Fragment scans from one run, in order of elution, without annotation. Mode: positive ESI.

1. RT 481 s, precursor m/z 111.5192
88.0047,100; 89.0024,54; 97.0099,54; 98.0076,32

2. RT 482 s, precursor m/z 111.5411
79.9969,6; 88.0047,91; 89.0024,100; 97.0099,54; 98.0076,60; 100.0136,7

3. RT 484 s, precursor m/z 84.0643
56.0502,100

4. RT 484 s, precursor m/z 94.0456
62.0246,9; 71.0297,100; 80.0350,23

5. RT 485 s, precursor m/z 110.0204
72.9377,5; 77.9992,11; 87.0045,100; 96.0096,12; 98.0139,7; 110.0201,9

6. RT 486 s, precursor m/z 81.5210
54.0345,100; 68.9358,11; 79.0547,94

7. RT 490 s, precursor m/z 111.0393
88.0046,100; 97.0098,54

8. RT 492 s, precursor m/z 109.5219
69.0453,4; 74.9980,5; 77.9993,14; 87.0044,100; 96.0096,12; 98.0139,17

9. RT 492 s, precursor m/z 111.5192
78.9995,6; 88.0047,100; 89.0024,57; 97.0099,56; 98.0076,34

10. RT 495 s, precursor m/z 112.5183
69.0341,6; 79.9971,6; 89.0024,100; 90.0012,24; 98.0076,66; 99.0063,20; 101.0113,9

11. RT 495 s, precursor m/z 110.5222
87.0046,7; 88.0047,100; 97.0099,49

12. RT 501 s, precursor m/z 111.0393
78.9992,5; 88.0047,100; 97.0099,48

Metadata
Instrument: Q Exactive
Preparation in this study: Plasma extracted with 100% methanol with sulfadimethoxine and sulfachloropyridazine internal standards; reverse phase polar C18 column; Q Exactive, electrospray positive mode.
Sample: run type: standard; method: polar C18, positive mode, Q Exactive
Dataset: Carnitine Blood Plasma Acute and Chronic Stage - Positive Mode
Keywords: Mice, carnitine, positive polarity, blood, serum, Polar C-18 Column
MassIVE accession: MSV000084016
